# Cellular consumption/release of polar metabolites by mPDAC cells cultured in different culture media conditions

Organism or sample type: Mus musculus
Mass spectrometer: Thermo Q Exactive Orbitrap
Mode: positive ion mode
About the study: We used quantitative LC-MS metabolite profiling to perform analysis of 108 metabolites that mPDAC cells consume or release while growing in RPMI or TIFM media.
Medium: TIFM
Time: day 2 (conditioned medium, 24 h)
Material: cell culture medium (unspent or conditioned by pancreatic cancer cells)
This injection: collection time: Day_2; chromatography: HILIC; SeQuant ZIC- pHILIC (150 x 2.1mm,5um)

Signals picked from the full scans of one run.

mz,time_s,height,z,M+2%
416.216,456,7.0e4,-,-
388.343,456,6.9e4,-,-
174.088,456,5.7e4,-,-
177.070,456,4.8e4,-,-
156.139,456,4.4e4,-,-
158.154,457,6.1e5,-,-
203.184,457,3.0e5,-,-
588.192,457,2.3e5,-,-
195.135,457,1.9e5,-,-
236.145,457,1.7e5,-,-
212.087,457,1.6e5,-,-
129.103,457,1.5e5,-,-
187.108,457,1.2e5,-,-
378.170,457,1.0e5,-,-
107.674,457,8.1e4,-,-
228.233,457,6.6e4,-,-
168.066,457,6.1e4,-,-
118.113,457,5.5e4,-,-
419.317,457,5.4e4,-,-
175.002,457,4.3e4,-,-
267.164,457,4.2e4,-,-
170.093,459,7.7e5,1,-
294.600,459,3.2e5,2,-
131.084,459,1.5e5,-,-
118.070,459,1.4e5,-,-
170.129,459,1.1e5,-,-
638.031,459,1.1e5,-,-
360.199,459,1.1e5,-,-
220.134,459,9.8e4,-,-
182.132,459,9.3e4,-,-
226.108,459,8.3e4,-,-
213.124,459,7.9e4,-,-
227.115,459,7.9e4,-,-
238.200,459,7.3e4,-,-
106.972,459,6.7e4,-,-
114.092,459,6.3e4,-,-
401.248,459,5.5e4,-,-
130.864,459,4.6e4,-,-
84.081,460,3.7e5,-,-
261.145,460,3.6e5,1,-
130.081,460,3.2e5,-,-
118.096,460,1.9e5,-,-
341.175,460,1.6e5,-,-
130.080,460,1.3e5,-,-
130.101,460,1.1e5,-,-
328.219,460,1.0e5,-,-
288.192,460,9.5e4,-,-
130.072,460,9.5e4,-,-
159.502,460,9.5e4,-,-
100.076,460,8.2e4,-,-
215.103,460,8.1e4,-,-
411.286,460,7.1e4,-,-
188.457,460,5.8e4,-,-
271.379,460,5.7e4,-,-
115.618,460,5.5e4,-,-
90.043,460,4.1e4,-,-
144.102,461,5.2e5,-,-
166.073,461,2.2e5,-,-
265.102,461,2.1e5,-,-
212.105,461,1.7e5,-,-
130.093,461,1.5e5,-,-
424.037,461,1.4e5,-,-
553.831,461,1.0e5,-,-
368.219,461,1.0e5,-,-
196.081,461,9.8e4,-,-
500.298,461,7.8e4,-,-
198.124,461,6.9e4,-,-
178.108,461,5.9e4,-,-
200.129,461,5.7e4,-,-
135.103,461,5.2e4,-,-
688.076,461,5.2e4,-,-
256.176,461,5.2e4,-,-
384.585,461,4.9e4,-,-
128.082,461,4.6e4,-,-
360.174,461,4.2e4,-,-
90.458,461,4.0e4,-,-
356.219,462,6.5e5,1,-
76.094,462,3.0e5,-,-
212.085,462,2.3e5,-,-
168.139,462,2.0e5,-,-
455.422,462,1.9e5,1,-
195.089,462,1.4e5,-,-
295.130,462,1.3e5,-,-
172.097,462,1.1e5,-,-
242.159,462,1.0e5,-,-
104.067,462,1.0e5,-,-
383.219,462,9.6e4,-,-
865.329,462,9.5e4,-,-
240.171,462,9.4e4,-,-
508.365,462,7.8e4,-,-
253.123,462,7.4e4,-,-
130.099,462,7.1e4,-,-
589.194,462,7.0e4,-,-
616.177,462,6.5e4,-,-
132.093,462,6.3e4,-,-
149.337,462,5.4e4,-,-
439.990,462,5.2e4,-,-
205.905,462,4.9e4,-,-
329.175,463,5.0e5,1,-
250.115,463,2.6e5,-,-
